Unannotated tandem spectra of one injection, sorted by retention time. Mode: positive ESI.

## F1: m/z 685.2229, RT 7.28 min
**major (over 20%)** 203.059; 246.142; 314.279; 429.176; 430.175; 497.308; 498.310; 499.312; 683.434
**moderate (5 to 20%)** 683.286

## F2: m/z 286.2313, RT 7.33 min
**major (over 20%)** 149.021; 189.127; 197.008; 215.058; 255.911; 266.255; 268.288; 284.235; 284.300; 284.328

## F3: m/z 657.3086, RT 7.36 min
**major (over 20%)** 101.059; 218.007; 311.287; 313.281; 469.224; 477.007; 481.422; 591.966; 655.396; 655.463

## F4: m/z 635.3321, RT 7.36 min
**major (over 20%)** 405.411; 423.416; 441.423; 459.442; 460.445
**moderate (5 to 20%)** 387.397; 388.398; 393.405; 424.418; 461.445

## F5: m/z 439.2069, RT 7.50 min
**major (over 20%)** 196.893; 288.924; 309.218; 343.702; 369.988; 397.116; 401.256; 425.081; 436.410; 437.238

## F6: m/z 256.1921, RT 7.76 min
**major (over 20%)** 46.013; 121.065; 133.110; 151.003; 175.109; 178.946; 191.951; 195.137; 195.912; 215.119

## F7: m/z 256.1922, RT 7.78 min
**major (over 20%)** 90.976; 102.100; 103.078; 117.108; 131.129; 153.126; 193.147; 213.930; 218.881; 254.163

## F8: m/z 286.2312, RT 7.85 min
**major (over 20%)** 176.976; 203.051; 207.138; 210.133; 216.965; 220.932; 221.936; 284.184; 284.252; 284.295

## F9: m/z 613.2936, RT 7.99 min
**major (over 20%)** 214.227; 221.142; 244.067; 293.210; 351.174; 360.893; 395.314; 454.777; 558.122; 560.820

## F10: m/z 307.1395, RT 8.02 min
**major (over 20%)** 305.159
**moderate (5 to 20%)** 158.963; 180.895; 183.064; 230.960; 304.262; 305.205

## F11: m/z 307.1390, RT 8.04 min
**major (over 20%)** 305.155
**moderate (5 to 20%)** 111.123; 151.103; 230.255; 231.101; 251.867; 289.246; 290.901; 304.294; 305.253

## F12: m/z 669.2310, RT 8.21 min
**major (over 20%)** 203.054; 243.087; 265.962; 273.050; 367.253; 413.179; 441.264; 497.310; 498.308; 667.404

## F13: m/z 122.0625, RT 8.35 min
**major (over 20%)** 103.957; 105.078; 106.064; 107.073; 108.074; 120.090

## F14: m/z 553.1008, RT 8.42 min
**major (over 20%)** 128.950; 161.088; 226.952; 231.086; 254.277; 270.275; 282.961; 323.236; 504.842; 551.354

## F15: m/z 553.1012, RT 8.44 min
**major (over 20%)** 127.090; 226.947; 230.080; 243.126; 279.294; 288.918; 419.180; 436.067; 528.982; 551.357

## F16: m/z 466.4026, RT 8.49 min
**major (over 20%)** 111.117; 218.083; 241.030; 242.286; 256.905; 262.102; 310.136; 339.172; 463.786; 464.304

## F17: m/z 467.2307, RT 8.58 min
**major (over 20%)** 128.138; 129.985; 195.007; 226.951; 254.207; 271.080; 379.013; 408.195; 420.209; 421.793

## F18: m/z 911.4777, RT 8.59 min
**major (over 20%)** 467.360; 468.367
**moderate (5 to 20%)** 158.966; 192.998; 226.975; 469.357; 469.888; 494.569; 498.309; 869.361

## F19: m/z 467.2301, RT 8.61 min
**major (over 20%)** 229.142; 240.965; 251.867; 265.962; 314.977; 399.211; 437.239; 464.278; 464.312; 465.236

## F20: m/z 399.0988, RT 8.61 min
**major (over 20%)** 129.987; 147.118; 156.138; 211.122; 352.252; 376.830; 382.337; 389.224; 397.184; 397.267

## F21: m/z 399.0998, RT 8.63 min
**major (over 20%)** 137.084; 156.137; 219.166; 249.099; 272.192; 285.135; 301.290; 331.919; 362.194; 397.466

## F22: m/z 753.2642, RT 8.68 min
**major (over 20%)** 185.044; 226.949; 285.242; 301.088; 373.106; 609.359; 684.806; 709.373; 710.382; 711.375

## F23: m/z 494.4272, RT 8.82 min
**major (over 20%)** 226.955; 270.315; 288.926; 292.917; 359.020; 413.269; 439.347; 453.792; 471.261; 491.240

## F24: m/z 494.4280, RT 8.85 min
**major (over 20%)** 129.974; 135.006; 169.164; 221.139; 226.954; 301.215; 326.195; 387.393; 481.398; 491.305

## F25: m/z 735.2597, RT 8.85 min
**major (over 20%)** 137.135; 220.932; 223.201; 279.204; 427.263; 467.260; 467.571; 495.298; 510.277; 733.420

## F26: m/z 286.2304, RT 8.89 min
**major (over 20%)** 159.139; 163.128; 185.117; 222.993; 265.905; 284.294
**moderate (5 to 20%)** 131.097; 231.086; 244.269; 268.191

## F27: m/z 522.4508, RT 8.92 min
**major (over 20%)** 213.194; 270.317; 350.902; 372.973; 385.902; 388.844; 498.939; 503.297; 507.449; 519.323

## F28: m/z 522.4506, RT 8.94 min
**major (over 20%)** 143.090; 160.965; 184.884; 242.921; 270.318; 271.149; 323.125; 397.291; 466.516; 520.322

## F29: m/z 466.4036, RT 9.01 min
**major (over 20%)** 113.976; 240.261; 262.924; 312.003; 321.161; 336.169; 385.175; 432.835; 463.267; 464.306

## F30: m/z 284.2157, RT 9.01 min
**major (over 20%)** 57.896; 97.105; 102.090; 180.989; 207.207; 223.945; 232.963; 242.069; 242.168; 260.089

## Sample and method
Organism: Cyanobacteria
MS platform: maXis
Preparation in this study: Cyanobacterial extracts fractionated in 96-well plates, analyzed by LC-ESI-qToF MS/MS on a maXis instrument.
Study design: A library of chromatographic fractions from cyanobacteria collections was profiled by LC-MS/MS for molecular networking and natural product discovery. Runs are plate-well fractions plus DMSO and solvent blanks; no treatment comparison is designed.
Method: LC-ESI-qToF MS/MS, maXis
Data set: Cyanobacteria
MassIVE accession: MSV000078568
